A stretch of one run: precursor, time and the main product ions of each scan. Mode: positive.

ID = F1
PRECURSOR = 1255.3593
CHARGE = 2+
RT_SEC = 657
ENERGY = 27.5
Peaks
281.2398;26 555.6542;31 649.5236;100 782.3357;33 832.5812;46
927.6271;33 988.6501;35 1512.5258;35
//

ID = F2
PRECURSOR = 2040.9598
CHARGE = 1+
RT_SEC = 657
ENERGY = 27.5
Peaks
146.9822;24 184.0735;66 623.0538;22 649.5187;100 650.5261;62
651.5280;31 773.5170;36 832.5846;38 833.5923;34 837.1831;22
//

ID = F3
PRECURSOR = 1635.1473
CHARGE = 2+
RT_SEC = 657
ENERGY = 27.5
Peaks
649.5197;100 650.5289;36 773.5158;57 774.5211;34 832.5833;57
833.5903;45 1192.5740;19 1528.8408;18 2094.6401;22 2768.0007;20
//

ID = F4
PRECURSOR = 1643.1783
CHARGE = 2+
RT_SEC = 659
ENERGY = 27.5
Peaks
341.3061;4 489.2378;3 627.5369;7 628.5407;4 649.5190;100
650.5224;51 773.5119;56 774.5150;33 832.5858;64 833.5890;41
//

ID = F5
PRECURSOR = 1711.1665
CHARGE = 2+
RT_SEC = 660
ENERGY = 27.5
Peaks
341.3084;5 627.5411;7 649.5194;100 650.5225;37 773.5121;63
774.5157;35 832.4254;4 832.5858;90 833.5884;48 1643.1926;5
//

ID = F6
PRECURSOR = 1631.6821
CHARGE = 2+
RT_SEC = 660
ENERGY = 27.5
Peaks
526.3340;10 625.5231;10 649.5194;100 650.5229;45 773.5110;61
774.5148;32 808.5966;10 810.5983;20 832.5852;74 833.5897;31
//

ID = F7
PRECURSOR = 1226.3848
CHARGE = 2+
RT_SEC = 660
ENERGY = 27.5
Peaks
184.0737;39 625.5149;28 649.5192;100 650.5223;51 749.5151;16
773.5106;43 774.5171;27 808.5803;20 832.5825;48 833.5911;25
//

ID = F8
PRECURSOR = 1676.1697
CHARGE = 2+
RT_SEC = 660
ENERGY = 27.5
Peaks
627.5375;6 649.5193;100 650.5213;40 651.5253;7 773.5132;64
774.5200;22 832.5857;88 833.5903;36 834.5903;7 1643.1818;6
//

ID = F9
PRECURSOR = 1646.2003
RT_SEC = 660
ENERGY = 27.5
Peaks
146.9825;18 184.0741;100 649.5190;23 650.5235;28 651.5255;29
652.5311;12 773.5131;7 774.5190;8 775.5191;10 834.5907;6
//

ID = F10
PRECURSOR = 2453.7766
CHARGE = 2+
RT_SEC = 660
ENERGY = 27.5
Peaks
649.5194;94 650.5257;42 773.5118;64 774.5130;33 775.5260;6
832.5862;100 833.5911;43 834.5953;9 1642.1539;8 1643.1777;9
//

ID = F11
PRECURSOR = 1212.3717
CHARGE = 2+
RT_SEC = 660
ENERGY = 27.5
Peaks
599.5027;24 627.5402;8 649.5197;100 650.5231;27 723.4974;21
773.5110;46 774.5156;16 782.5716;28 832.5845;46 833.5891;16
//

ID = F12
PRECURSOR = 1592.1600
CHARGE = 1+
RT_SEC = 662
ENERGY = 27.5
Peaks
146.9823;51 198.0895;8 577.5223;22 599.5044;46 627.5342;10
649.5204;100 723.4950;34 773.5104;44 782.5684;25 832.5796;26
//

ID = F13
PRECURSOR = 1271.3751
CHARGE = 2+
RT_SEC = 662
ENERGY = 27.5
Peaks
341.3069;4 627.5403;5 649.4093;4 649.5188;100 650.5242;26
773.5116;45 774.5098;12 832.5850;57 833.5869;18 834.5945;3
//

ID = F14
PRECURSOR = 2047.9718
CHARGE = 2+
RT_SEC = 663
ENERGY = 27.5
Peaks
624.7595;6 627.5299;6 649.5193;100 650.5253;35 742.4140;5
773.5115;67 774.5172;19 832.5860;92 833.5892;26 834.5969;8
//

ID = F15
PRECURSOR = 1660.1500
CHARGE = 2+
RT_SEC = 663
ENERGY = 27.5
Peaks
509.3436;17 509.4124;22 649.5187;100 723.4933;26 773.5046;58
782.5731;36 832.5826;79 833.5989;17 2845.0037;22 2885.1316;17
//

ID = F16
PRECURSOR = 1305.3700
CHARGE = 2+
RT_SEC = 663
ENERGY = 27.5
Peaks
457.5673;6 508.6104;6 649.5202;100 650.5218;28 773.5106;63
774.5161;28 832.5852;88 833.5901;23 2058.1123;9 2199.5364;8
//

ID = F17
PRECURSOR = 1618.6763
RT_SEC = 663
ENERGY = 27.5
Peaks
146.9822;48 603.5387;13 625.5193;40 649.5182;100 650.5247;29
749.5173;20 773.5091;34 808.5806;21 832.5884;24 833.5952;12
//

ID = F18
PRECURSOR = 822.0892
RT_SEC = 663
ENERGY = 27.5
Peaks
86.0966;3 91.9519;8 184.0740;100 185.0774;11 406.3741;2
//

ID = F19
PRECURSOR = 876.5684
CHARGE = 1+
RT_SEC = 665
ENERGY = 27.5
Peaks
86.0967;35 91.9500;7 109.1013;3 146.9822;100 188.0091;3
465.2383;4 603.5372;29 625.5181;92 749.5125;37 808.5842;28
//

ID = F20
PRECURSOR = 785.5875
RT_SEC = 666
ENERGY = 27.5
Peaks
86.0967;5 91.9529;5 184.0740;100 185.0777;7
//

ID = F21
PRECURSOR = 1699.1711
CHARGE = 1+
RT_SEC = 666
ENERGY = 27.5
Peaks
146.9817;16 184.0739;100 625.5175;11 626.5235;9 649.5209;20
749.5142;7 774.5130;8 810.6057;6 832.5934;11 1023.8648;7
//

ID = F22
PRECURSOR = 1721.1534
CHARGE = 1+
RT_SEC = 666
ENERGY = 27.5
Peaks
146.9817;31 625.5242;16 627.5318;12 649.5181;100 749.5207;14
773.5154;39 808.5725;14 832.5880;29 996.9843;11 1341.6582;12
//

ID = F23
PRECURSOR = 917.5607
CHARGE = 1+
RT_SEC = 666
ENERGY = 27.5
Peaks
86.0969;43 91.9477;36 91.9543;60 146.9821;65 268.0872;12
538.9224;11 649.5167;100 736.9567;13 773.5096;33 844.5305;12
//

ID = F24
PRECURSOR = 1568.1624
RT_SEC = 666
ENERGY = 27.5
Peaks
146.9825;100 184.0736;51 507.5462;31 577.5229;33 599.5033;60
625.5216;72 723.4984;46 749.5120;49 782.5692;36 808.5880;57
//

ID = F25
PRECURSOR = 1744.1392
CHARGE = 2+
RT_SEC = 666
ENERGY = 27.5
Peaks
649.5191;100 650.5207;31 773.5135;38 774.5135;26 808.5821;18
832.5886;85 833.5964;33 1537.0446;18 3058.5503;21
//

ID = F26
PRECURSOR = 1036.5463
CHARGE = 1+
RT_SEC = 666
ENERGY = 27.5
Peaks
86.0966;18 91.9510;73 138.1711;14 146.9829;28 302.7400;16
315.0981;15 410.7401;15 649.5211;100 773.5081;40 832.5809;44
//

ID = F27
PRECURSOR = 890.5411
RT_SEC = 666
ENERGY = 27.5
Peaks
86.0967;48 91.9498;51 91.9554;25 146.9825;100 625.5232;62
649.5225;74 749.5123;33 773.5156;27 808.5804;28 832.5833;25
//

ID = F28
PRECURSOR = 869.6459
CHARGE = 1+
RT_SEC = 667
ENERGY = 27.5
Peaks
86.0967;21 91.9477;49 91.9539;100 107.0302;18 146.9827;24
184.0746;73 257.0942;21 507.2237;23 567.0200;18 746.0546;19
//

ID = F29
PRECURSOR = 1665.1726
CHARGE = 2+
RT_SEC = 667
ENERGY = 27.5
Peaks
625.5217;74 626.5255;83 649.5161;87 650.5278;42 749.5160;55
773.5110;79 808.5886;90 809.5947;78 832.5947;100 833.5886;28
//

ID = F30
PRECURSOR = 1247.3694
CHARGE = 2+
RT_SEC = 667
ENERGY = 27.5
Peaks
545.0498;9 603.5386;25 625.5204;85 649.5184;69 749.5076;52
773.5135;36 808.5889;100 832.5872;41 1181.8333;9 1318.3427;11
//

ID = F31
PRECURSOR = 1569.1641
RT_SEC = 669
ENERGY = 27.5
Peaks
146.9823;100 184.0738;76 599.4985;35 600.5065;45 625.5197;67
626.5267;29 724.5038;27 749.5153;27 750.5189;32 808.5880;30
//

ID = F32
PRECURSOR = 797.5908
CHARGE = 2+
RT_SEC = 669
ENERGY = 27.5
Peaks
184.0740;100 185.0775;12 400.2875;2 484.5524;2 506.3485;2
724.8152;2 736.1435;2 1093.8066;2 1295.4366;3
//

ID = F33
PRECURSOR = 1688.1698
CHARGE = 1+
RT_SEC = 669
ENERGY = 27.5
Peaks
146.9816;89 625.5195;100 626.5250;43 649.5126;44 650.5219;58
659.1671;21 749.5161;44 808.5874;45 809.5934;39 822.7866;28
//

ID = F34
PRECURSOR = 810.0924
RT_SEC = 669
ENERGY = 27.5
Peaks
86.0967;6 146.9822;9 184.0741;100 626.5222;3
//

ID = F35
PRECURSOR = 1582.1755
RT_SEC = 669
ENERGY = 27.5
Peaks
146.9822;80 184.0742;87 599.5010;31 603.5384;25 625.5200;100
626.5231;48 749.5128;51 750.5209;28 808.5863;50 809.5941;31
//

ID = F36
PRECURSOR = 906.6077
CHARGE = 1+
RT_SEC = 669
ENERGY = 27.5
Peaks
91.9522;100 315.0781;30 359.7971;26 364.0312;30 444.5304;26
499.8383;26 503.9709;31 562.7806;26
//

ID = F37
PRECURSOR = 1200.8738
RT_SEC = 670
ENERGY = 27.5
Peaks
86.0968;33 91.9529;37 146.9821;86 542.9331;8 603.5352;25
625.5172;100 749.5168;42 808.5834;34 913.8652;10 1092.2208;8
//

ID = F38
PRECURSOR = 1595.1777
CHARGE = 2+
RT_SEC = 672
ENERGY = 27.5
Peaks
465.2385;4 603.5369;21 604.5399;11 625.5187;95 626.5222;48
749.5118;72 750.5147;40 808.5852;100 809.5884;61 1595.1624;3
//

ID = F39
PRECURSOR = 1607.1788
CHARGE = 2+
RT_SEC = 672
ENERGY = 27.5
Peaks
603.5358;20 625.5194;92 626.5225;33 649.5161;39 749.5114;67
750.5142;26 773.5135;23 808.5844;100 809.5872;39 832.5891;23
//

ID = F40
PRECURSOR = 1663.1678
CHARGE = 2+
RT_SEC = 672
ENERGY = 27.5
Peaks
603.5360;15 604.5439;6 625.5185;59 626.5244;33 749.5117;62
750.5154;34 808.5848;100 809.5889;57 1594.1633;4 1595.1704;8
//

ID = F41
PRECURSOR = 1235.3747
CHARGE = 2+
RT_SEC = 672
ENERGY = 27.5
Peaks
198.0895;4 603.5361;21 604.5403;7 625.5192;93 626.5199;27
749.5112;67 749.6379;4 750.5171;19 808.5851;100 809.5904;34
//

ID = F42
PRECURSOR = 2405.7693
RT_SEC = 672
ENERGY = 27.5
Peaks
198.0892;24 603.5390;21 625.5186;100 626.5197;52 649.5208;53
749.5119;62 750.5152;35 808.5864;74 809.5903;42 832.5889;20
//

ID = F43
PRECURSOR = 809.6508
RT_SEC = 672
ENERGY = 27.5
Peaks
86.0967;31 87.1000;4 91.9544;5 146.9823;100 147.9860;4
184.0740;26 604.5414;17 625.5224;7 626.5222;44 750.5141;10
//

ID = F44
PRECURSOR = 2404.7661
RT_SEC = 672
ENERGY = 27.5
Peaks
198.0892;15 603.5377;18 625.5188;100 626.5250;32 649.5148;24
749.5143;66 750.5144;24 808.5852;67 809.6002;28 832.5869;13
//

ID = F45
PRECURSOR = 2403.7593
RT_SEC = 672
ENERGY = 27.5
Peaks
198.0899;14 603.5352;20 625.5200;100 626.5201;33 749.5123;73
750.5134;18 808.5864;92 809.5897;35 832.5870;12 1734.4497;12
//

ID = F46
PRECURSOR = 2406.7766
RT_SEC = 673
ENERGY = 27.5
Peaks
198.0901;21 603.5366;23 625.5192;100 626.5220;54 649.5220;37
650.5262;31 749.5134;65 750.5189;39 808.5829;80 809.5849;58
//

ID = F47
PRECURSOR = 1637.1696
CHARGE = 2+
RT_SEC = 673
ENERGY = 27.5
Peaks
603.5376;20 625.5184;66 626.5302;19 749.5117;61 750.5175;29
808.5838;100 809.5895;33 1375.2244;12 2125.3921;14 2389.5374;12
//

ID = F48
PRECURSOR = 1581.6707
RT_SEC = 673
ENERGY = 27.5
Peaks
146.9818;58 184.0740;100 507.4477;21 599.5043;23 603.5361;28
625.5165;84 626.5272;29 749.5148;42 774.0331;20 808.5892;27
//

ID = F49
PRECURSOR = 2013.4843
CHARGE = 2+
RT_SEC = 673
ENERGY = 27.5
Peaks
625.5187;65 626.5254;26 649.5182;25 650.5252;17 749.5143;49
750.5129;21 808.5814;100 809.5851;56 832.5919;24 833.5855;15
//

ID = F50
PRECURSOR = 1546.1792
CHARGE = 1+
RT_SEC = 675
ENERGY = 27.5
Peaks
124.9996;3 184.0740;100 185.0777;6 198.0892;3
//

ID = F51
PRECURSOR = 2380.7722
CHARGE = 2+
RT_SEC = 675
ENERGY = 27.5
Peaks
603.5367;11 625.5188;55 626.5228;13 749.5119;54 750.5145;13
800.6206;4 808.5852;100 809.5880;23 1594.1812;9 1595.1837;6
//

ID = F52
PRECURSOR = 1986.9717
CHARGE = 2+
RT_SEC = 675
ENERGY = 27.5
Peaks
603.5367;15 604.5414;4 625.5186;69 626.5217;19 749.5115;61
750.5148;17 808.5851;100 809.5881;31 1594.1854;7 1595.1836;5
//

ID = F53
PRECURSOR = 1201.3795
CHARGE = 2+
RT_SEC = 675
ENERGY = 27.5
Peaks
198.0894;3 465.2382;4 603.5366;24 604.5396;7 625.5187;100
626.5219;29 749.5118;65 750.5145;21 808.5851;79 809.5884;28
//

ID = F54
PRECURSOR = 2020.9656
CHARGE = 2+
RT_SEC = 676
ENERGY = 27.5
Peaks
603.5352;12 625.5187;64 626.5221;16 749.5119;56 750.5146;15
808.5851;100 809.5886;30 810.5952;4 1594.1768;9 1595.1877;7
//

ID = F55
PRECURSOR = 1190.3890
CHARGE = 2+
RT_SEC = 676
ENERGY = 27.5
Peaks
184.0739;100 502.3296;5 603.5362;7 625.5167;25 626.5236;11
749.5096;18 750.5126;9 786.6053;16 808.5843;28 809.5907;10
//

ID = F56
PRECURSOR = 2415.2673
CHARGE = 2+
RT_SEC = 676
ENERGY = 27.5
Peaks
603.5371;11 625.5190;53 626.5220;16 749.5131;44 750.5153;16
808.5851;100 809.5890;38 810.5941;4 1594.1827;10 1595.1871;10
//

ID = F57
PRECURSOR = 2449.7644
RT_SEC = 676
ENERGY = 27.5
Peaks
198.0900;14 603.5345;26 604.5451;14 625.5179;100 626.5236;36
749.5125;63 750.5173;36 808.5854;89 809.5887;43 810.5853;9
//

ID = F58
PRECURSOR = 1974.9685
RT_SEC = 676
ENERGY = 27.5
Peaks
146.9823;55 184.0736;29 599.5065;22 603.5331;43 625.5159;100
626.5217;35 749.5120;69 750.5165;26 808.5831;80 809.5961;26
//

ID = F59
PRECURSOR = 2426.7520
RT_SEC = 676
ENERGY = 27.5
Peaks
603.5382;37 604.5375;22 625.5168;100 626.5292;37 627.5283;17
649.5214;13 749.5103;78 750.5174;26 808.5886;80 809.5923;37
//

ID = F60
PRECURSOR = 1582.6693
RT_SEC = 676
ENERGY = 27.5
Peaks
146.9825;36 184.0740;100 198.0900;9 603.5375;15 625.5171;39
626.5243;17 749.5137;31 750.5283;8 808.5824;22 940.6623;8
//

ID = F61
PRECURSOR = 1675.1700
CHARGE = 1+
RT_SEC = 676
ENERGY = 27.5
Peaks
146.9820;43 184.0739;100 603.5413;42 625.5238;27 626.5205;32
749.5195;35 808.5924;35 844.7966;22 1047.5100;22 1066.3346;23
//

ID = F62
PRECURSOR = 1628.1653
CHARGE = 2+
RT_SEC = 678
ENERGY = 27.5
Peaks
603.5367;18 604.5411;6 625.5187;82 626.5215;35 749.5120;65
750.5154;26 808.5848;100 809.5885;49 810.5969;7 1595.1836;6
//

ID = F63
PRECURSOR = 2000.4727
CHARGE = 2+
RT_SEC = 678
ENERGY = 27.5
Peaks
603.5389;16 625.5194;71 626.5226;25 649.5180;24 749.5107;61
750.5129;25 773.5070;15 808.5850;100 809.5894;42 832.5833;20
//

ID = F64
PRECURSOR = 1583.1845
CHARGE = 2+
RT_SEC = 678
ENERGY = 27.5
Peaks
502.3309;21 603.5362;23 625.5195;90 626.5209;38 749.5120;71
750.5152;37 786.6039;51 787.6075;22 808.5834;100 809.5887;54
//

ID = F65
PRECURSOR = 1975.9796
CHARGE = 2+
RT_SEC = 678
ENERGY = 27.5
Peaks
603.5353;13 625.5194;61 626.5215;23 749.5114;59 750.5150;23
786.6036;34 787.6036;11 808.5850;100 809.5867;35 1594.2148;11
//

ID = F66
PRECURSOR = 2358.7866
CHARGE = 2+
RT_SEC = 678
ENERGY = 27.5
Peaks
625.5224;17 749.5152;16 786.6008;100 787.6109;18 808.5880;23
1572.2074;25 1573.2289;13 1676.1538;12 1699.9644;11 4566.1167;14
//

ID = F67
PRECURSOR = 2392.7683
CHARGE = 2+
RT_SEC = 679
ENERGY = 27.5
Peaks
625.5185;57 626.5239;12 649.5184;10 749.5120;49 750.5148;14
773.5096;8 808.5853;100 809.5887;28 832.5910;16 1595.1952;9
//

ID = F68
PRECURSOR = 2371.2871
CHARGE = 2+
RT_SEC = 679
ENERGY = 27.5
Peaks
625.5167;43 626.5237;27 749.5102;52 750.5128;27 786.5994;25
787.6082;13 808.5842;100 809.5916;48 810.5945;14 1594.2007;13
//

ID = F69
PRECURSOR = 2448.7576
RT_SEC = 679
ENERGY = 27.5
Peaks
198.0893;13 507.5328;13 603.5381;21 625.5174;94 626.5228;31
749.5098;60 750.5198;30 808.5844;100 809.5826;36 1594.1924;11
//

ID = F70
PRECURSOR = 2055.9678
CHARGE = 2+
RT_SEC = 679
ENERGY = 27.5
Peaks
603.5375;12 625.5175;52 626.5230;18 749.5120;60 750.5132;17
808.5844;100 809.5889;36 1594.1812;9 1595.1677;7 3500.3152;6
//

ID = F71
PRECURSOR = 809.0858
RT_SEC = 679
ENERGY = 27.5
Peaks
86.0967;32 91.9525;8 95.0860;4 146.9823;100 465.2384;4
603.5369;17 604.5396;4 625.5187;39 626.5206;6 749.5116;8
//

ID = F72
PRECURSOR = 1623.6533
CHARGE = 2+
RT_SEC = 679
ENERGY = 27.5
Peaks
507.5866;10 603.5419;21 604.5466;11 625.5156;95 626.5244;28
749.5131;79 750.5186;28 808.5856;100 809.5884;34 810.5989;11
//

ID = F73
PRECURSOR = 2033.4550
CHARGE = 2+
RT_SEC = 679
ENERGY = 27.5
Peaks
603.5390;25 625.5189;73 626.5255;23 649.5231;15 749.5121;61
750.5131;18 808.5854;100 809.5842;40 810.5936;17 832.5731;13
//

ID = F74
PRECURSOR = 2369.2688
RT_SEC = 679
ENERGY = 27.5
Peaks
184.0740;100 603.5378;26 625.5176;73 626.5256;41 749.5156;40
750.5119;19 808.5817;62 809.5897;35 991.9755;14 1478.5646;15
//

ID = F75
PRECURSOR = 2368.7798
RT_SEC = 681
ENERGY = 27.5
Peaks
184.0734;48 292.7521;20 512.2890;24 550.8418;23 625.5222;100
681.6600;25 749.5139;37 808.5923;53 1381.0979;30 2113.2637;30
//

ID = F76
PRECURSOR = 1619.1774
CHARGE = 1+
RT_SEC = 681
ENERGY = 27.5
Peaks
146.9822;94 625.5191;89 626.5209;65 649.5200;100 650.5211;71
749.5155;51 750.5227;28 774.5191;34 808.5905;50 809.5897;28
//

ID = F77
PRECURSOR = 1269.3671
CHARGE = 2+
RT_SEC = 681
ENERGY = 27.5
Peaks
507.5519;5 603.5360;19 604.5471;8 625.5194;88 626.5204;24
749.5129;65 750.5161;19 808.5865;100 809.5924;34 1119.8329;5
//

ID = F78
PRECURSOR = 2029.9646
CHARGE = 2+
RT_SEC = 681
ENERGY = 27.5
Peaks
603.5386;20 625.5214;71 626.5225;18 749.5107;48 750.5135;18
808.5837;100 809.5838;44 850.7750;9 2312.6919;9 2792.0251;9
//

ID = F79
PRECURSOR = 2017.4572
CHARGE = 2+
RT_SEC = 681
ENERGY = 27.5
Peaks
508.7514;8 603.5407;13 625.5184;69 626.5251;23 749.5083;67
750.5187;19 808.5846;100 809.5904;38 810.5850;9 1595.1902;9
//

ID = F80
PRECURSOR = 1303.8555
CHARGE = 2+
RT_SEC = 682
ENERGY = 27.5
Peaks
603.5370;17 625.5187;77 626.5267;17 734.0026;7 749.5093;70
750.5190;26 808.5848;100 809.5882;38 1594.1829;9 2139.1807;8
//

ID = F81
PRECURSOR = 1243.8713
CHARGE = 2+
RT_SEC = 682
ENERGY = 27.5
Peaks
625.5172;100 626.5262;49 749.5085;66 750.5189;38 808.5871;99
809.5945;43 935.5011;20 1269.9274;18 1499.0741;17 1572.8375;20
//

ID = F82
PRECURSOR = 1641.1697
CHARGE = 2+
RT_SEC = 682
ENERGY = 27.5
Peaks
603.5393;18 625.5159;71 626.5239;30 649.5209;24 749.5152;67
750.5145;31 808.5907;100 809.5838;49 810.5927;19 1691.8668;18
//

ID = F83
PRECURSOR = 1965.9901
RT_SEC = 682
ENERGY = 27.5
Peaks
146.9819;8 184.0739;100 317.0274;4 390.2451;4 603.5471;6
625.5206;17 626.5267;7 786.6022;7 808.5840;9 809.5939;6
//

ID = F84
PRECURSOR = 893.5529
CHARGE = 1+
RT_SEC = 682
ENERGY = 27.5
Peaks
86.0968;37 91.9528;39 146.9822;100 298.7914;11 603.5338;20
625.5166;95 683.7040;11 749.5161;49 808.5802;52 853.0076;12
//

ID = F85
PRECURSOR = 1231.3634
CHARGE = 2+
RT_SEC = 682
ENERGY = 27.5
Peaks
444.4670;8 594.8993;9 603.5453;21 625.5194;100 626.5225;40
749.5172;61 750.5164;27 808.5851;77 809.5851;43 810.5959;10
//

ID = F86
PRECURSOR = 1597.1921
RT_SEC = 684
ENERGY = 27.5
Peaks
146.9821;53 184.0739;100 604.5411;14 625.5178;46 626.5220;44
627.5233;24 749.5142;23 750.5176;22 808.5859;17 809.5889;18
//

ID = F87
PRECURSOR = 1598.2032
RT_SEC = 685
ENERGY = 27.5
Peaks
146.9822;33 184.0739;100 603.5392;9 625.5172;32 626.5189;20
627.5236;13 749.5121;18 750.5168;9 808.5860;15 809.5918;10
//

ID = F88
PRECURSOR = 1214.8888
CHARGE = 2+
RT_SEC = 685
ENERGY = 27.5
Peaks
603.5379;36 625.5164;100 626.5224;50 649.5187;36 650.5229;38
651.5356;30 749.5064;74 750.5158;46 808.5833;74 809.5899;51
//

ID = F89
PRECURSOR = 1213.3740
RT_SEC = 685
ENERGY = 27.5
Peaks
86.0968;29 91.9485;67 91.9549;45 146.9823;100 625.5156;54
649.5156;41 749.5024;31 773.5051;16 808.5927;36 1203.6769;17
//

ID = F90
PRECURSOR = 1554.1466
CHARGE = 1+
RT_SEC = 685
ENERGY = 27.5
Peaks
125.0001;3 184.0740;100 786.6107;5 874.8602;2
//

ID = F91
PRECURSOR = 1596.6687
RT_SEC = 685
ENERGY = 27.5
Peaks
146.9822;97 184.0740;100 625.5188;87 626.5220;94 627.5252;41
749.5117;41 750.5157;48 751.5196;24 808.5870;35 809.5892;46
//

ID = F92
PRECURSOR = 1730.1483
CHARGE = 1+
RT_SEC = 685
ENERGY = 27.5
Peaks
146.9819;35 202.6103;8 313.5770;11 412.1501;10 435.2354;10
625.5204;100 626.5257;14 749.5110;59 808.5863;78 809.5938;12
//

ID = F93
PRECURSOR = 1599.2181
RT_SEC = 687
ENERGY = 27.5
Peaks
146.9815;30 184.0739;100 185.0781;10 625.5192;46 626.5256;30
749.5075;14 750.5173;11 808.5881;14 1142.8862;10 1305.4587;11
//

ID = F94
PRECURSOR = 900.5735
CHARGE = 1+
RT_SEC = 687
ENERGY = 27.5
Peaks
86.0968;22 91.9486;17 91.9547;12 146.9822;47 341.3087;7
649.5184;100 716.2650;7 773.5073;32 832.5869;17 874.1713;7
//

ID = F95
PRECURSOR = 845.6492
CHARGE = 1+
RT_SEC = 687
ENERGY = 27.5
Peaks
91.9498;38 96.1260;10 106.0323;10 184.0740;100 510.9019;12
//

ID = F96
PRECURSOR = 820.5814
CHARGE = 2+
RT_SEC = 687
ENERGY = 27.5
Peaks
146.9819;8 184.0740;100 185.0770;12 279.6446;3 369.7688;3
444.2275;3 497.7288;4 595.1617;4 637.5195;37 761.5125;12
//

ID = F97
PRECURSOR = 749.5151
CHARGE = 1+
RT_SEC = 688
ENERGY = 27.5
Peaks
91.9517;69 146.9824;100 182.9367;10 184.0746;53 311.6996;11
360.8161;11 413.8932;11 603.5349;17 625.5191;25 737.4963;12
//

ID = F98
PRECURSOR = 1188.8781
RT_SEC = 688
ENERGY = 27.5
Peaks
91.9526;100 146.9827;51 208.2484;14 599.5084;17 625.5204;31
640.7958;13 827.2863;15
//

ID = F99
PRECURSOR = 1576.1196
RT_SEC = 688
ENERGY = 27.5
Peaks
146.9817;26 184.0740;100 185.0765;14 603.5400;11 623.2242;10
625.5188;67 749.5049;26 808.5891;26 1044.6667;12 1200.4613;10
//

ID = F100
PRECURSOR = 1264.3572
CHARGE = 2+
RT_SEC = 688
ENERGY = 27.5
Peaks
496.0555;23 496.1773;21 568.7026;18 625.5213;73 749.5165;30
808.5889;100 809.5925;24
//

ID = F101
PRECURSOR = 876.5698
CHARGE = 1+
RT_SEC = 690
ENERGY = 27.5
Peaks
86.0967;35 91.9487;6 91.9550;3 95.0861;3 146.9822;100
465.2411;4 603.5366;27 625.5188;90 749.5123;39 808.5850;28
//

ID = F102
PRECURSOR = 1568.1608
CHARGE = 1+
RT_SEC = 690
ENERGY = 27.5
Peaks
146.9817;100 599.5082;66 603.5388;77 625.5203;94 749.5154;84
808.5885;55 1003.1031;49 1171.5975;58 1298.3140;48 1298.7084;56
//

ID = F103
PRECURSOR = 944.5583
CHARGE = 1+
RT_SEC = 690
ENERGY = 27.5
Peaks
86.0968;32 91.9490;14 91.9552;9 146.9822;100 379.6791;4
465.2393;6 603.5345;27 625.5189;94 749.5123;50 808.5856;48
//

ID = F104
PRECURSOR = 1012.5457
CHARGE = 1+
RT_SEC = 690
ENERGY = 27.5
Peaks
75.8993;6 86.0968;41 91.9504;31 91.9555;11 146.9820;62
603.5311;17 625.5190;100 749.5074;56 808.5868;80
//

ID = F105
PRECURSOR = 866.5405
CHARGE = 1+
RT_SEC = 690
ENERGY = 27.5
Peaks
85.9258;7 86.0967;45 91.9531;29 146.9824;100 235.0776;7
603.5340;21 625.5182;82 737.5197;9 749.5098;49 808.5811;27
//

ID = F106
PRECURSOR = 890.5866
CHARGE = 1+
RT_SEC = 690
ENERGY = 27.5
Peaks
86.0966;44 91.9501;32 146.9824;99 554.4880;10 603.5322;27
625.5200;100 749.5099;40 808.5818;30 838.6789;9
//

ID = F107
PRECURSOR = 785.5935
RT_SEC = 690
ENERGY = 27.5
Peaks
86.0969;5 91.9519;5 184.0740;100 185.0775;4
//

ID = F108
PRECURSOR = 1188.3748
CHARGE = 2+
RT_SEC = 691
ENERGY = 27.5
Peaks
206.7885;45 223.0408;42 626.5248;71 808.5856;100 1176.6366;67
1207.7682;72 1536.0795;66 1616.9238;79 1787.0143;64
//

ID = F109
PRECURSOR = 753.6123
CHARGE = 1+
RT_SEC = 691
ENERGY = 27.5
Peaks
76.0933;3 86.0966;5 91.9516;5 184.0740;100 188.8455;5
239.1852;4
//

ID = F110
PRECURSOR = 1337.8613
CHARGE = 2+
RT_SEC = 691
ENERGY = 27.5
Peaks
425.2643;16 625.5215;56 749.5125;54 808.5870;100 809.5883;26
813.5433;20 1579.8168;28 1822.9276;25 2032.5828;27 2470.5615;25
//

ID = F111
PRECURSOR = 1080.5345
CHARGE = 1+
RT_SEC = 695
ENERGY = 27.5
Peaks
86.0967;31 91.9526;56 124.9047;12 146.9826;100 149.9360;13
625.5188;93 749.5118;61 808.5845;86 815.8059;18 873.2192;14
//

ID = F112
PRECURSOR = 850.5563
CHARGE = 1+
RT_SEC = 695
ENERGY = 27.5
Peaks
86.0967;16 91.9535;17 146.9820;34 184.0740;100 185.0775;20
186.0777;9 569.8214;7 577.5247;13 599.5088;26 723.4948;12
//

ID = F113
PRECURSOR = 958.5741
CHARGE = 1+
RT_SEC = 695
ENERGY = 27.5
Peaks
86.0966;31 91.9498;100 146.9825;72 292.0659;26 334.0887;25
504.5694;25 625.5163;69 630.3583;25 749.5069;32 940.3904;26
//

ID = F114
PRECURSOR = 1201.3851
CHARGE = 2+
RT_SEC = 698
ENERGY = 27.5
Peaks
309.3889;22 526.5104;24 583.1754;22 625.5195;100 749.5144;67
750.5137;32 808.5891;72 892.6345;24 2144.1460;36 2157.9873;28
//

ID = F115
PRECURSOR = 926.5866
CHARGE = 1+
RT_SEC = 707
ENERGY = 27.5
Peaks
75.0592;5 86.0967;24 91.9496;3 146.9823;37 515.2532;3
653.5527;12 675.5347;100 799.5273;31 858.6008;16
//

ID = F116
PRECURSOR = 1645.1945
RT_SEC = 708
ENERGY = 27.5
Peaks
146.9819;91 356.7739;27 625.5193;82 651.5379;61 675.5395;100
676.5396;61 808.6016;38 846.9425;30 1055.6796;31 1384.8413;35
//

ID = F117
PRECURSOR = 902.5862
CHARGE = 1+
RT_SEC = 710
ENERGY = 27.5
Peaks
71.0734;2 86.0967;32 91.9531;7 146.9823;85 188.0092;2
491.2540;4 629.5533;22 651.5347;100 775.5282;37 834.6006;26
//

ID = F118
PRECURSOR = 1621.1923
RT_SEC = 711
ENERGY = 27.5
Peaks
146.9820;100 625.5174;57 626.5271;43 651.5381;56 652.5381;63
750.5085;44 809.5868;38 834.5955;32 1437.6118;31 1577.4316;33
//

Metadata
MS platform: Thermo Q Exactive Orbitrap
Run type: pooled QC
Sample: chromatography: Reversed phase; Thermo Acclaim C30 (150 x 2.1mm,3um); material: Blood (plasma)
Study: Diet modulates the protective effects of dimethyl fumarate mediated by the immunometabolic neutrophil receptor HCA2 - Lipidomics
